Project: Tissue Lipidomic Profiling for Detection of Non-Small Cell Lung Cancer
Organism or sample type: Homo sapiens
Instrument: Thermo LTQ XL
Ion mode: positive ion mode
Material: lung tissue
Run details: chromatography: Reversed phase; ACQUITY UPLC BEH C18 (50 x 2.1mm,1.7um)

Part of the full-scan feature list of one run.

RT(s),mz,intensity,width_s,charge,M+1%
755,150.1026,3.6e5,19,-,-
756,122.0714,1.0e6,99,-,-
756,429.4046,1.0e6,74,-,-
756,694.4956,8.4e5,123,-,-
756,162.1124,7.4e5,28,-,-
756,770.6497,4.1e5,14,-,-
757,1108.7713,2.0e6,23,1,54
757,336.3258,8.5e5,132,1,31
757,381.0792,7.1e5,33,-,-
757,250.1777,6.2e5,68,-,-
757,152.0818,4.3e5,18,-,-
758,422.3029,1.9e6,99,-,-
758,366.1085,1.3e6,56,1,25
758,230.2477,7.1e5,91,-,-
758,408.3355,6.6e5,78,-,-
758,824.6146,6.3e5,39,-,-
758,604.6024,4.6e5,73,-,-
758,723.5091,4.4e5,19,-,-
760,578.5868,1.0e6,18,-,-
760,685.4353,9.8e5,85,-,-
760,398.2324,8.2e5,80,-,-
760,146.1651,7.2e5,120,-,-
760,104.0710,6.2e5,81,-,-
760,695.4989,5.0e5,97,-,-
761,601.5172,7.0e5,20,1,50
761,195.1227,6.4e5,54,-,-
761,723.5326,4.2e5,20,-,-
762,800.6514,3.7e6,27,1,59
762,205.0682,6.1e5,19,-,-
762,123.0847,3.6e5,29,-,-
763,756.6329,6.5e5,21,-,-
763,469.4365,4.5e5,48,-,-
763,209.0808,4.0e5,42,-,-
763,103.0951,3.9e5,25,-,-
763,784.5264,3.8e5,28,-,-
764,407.3324,4.3e6,70,-,-
764,124.0871,1.8e6,131,-,-
764,428.3845,9.5e5,104,-,-
764,1110.7773,4.7e5,22,-,-
764,140.0818,4.0e5,30,-,-
765,703.5667,1.0e6,16,-,-
765,415.3891,1.0e6,84,-,-
765,579.5902,4.6e5,19,-,-
765,254.2478,4.0e5,25,-,-
767,780.6304,6.3e5,77,-,-
767,109.1015,3.9e5,33,-,-
767,782.6461,3.8e5,9,-,-
767,329.3244,3.7e5,26,-,-
768,130.0863,4.2e5,16,-,-
769,756.5893,4.1e6,69,-,-
769,659.5007,3.7e6,26,1,42
769,270.2426,3.7e5,26,-,-
770,849.7042,8.5e5,22,-,-
770,874.6646,4.8e5,12,-,-
770,319.2843,4.2e5,80,-,-
770,777.5618,3.7e5,20,-,-
770,267.1955,3.6e5,33,-,-
771,802.6837,8.1e5,23,-,-
771,173.1365,3.7e5,7,-,-
772,715.6060,7.7e5,27,-,-
774,603.5342,2.8e6,43,-,-
774,624.6277,1.3e6,34,1,45
774,706.5729,1.1e6,28,-,-
774,815.3218,5.8e5,7,-,-
774,719.5388,4.4e5,32,-,-
774,784.6124,3.9e5,6,-,-
774,726.5381,3.6e5,6,-,-
775,103.1121,4.2e6,9,-,-
775,852.6414,3.8e6,21,1,43
775,838.6747,2.4e6,18,1,29
775,337.2735,7.8e5,38,-,-
775,850.7069,4.8e5,19,-,-
775,621.5443,3.6e5,13,-,-
776,1177.7822,1.7e6,20,1,63
776,426.3189,1.7e6,13,2,48
776,854.6891,8.6e5,21,-,-
776,775.6677,7.5e5,25,1,58
776,826.1641,6.5e5,6,-,-
776,114.0665,4.6e5,88,-,-
777,639.5748,4.6e6,35,1,26
777,841.6453,4.2e5,12,-,-
778,813.0679,1.1e6,8,-,-
778,125.0711,5.9e5,95,-,-
778,833.6148,4.6e5,10,-,-
778,294.2426,4.2e5,19,-,-
779,832.6570,7.5e5,20,2,137
779,643.5831,7.5e5,19,-,-
781,203.4181,2.7e6,38,2,15
781,818.6983,1.1e6,18,-,-
781,854.6443,7.7e5,22,-,-
781,775.6028,4.1e5,20,-,-
781,194.1174,4.0e5,12,-,-
781,101.0965,3.6e5,5,-,-
782,230.2477,3.9e5,5,-,-
783,813.5589,1.2e6,19,-,-
783,795.6721,7.0e5,20,-,-
783,994.7143,6.0e5,10,-,-
784,103.1121,4.8e6,9,-,-
784,871.7364,1.5e6,36,1,73
784,678.6496,4.2e5,7,-,-
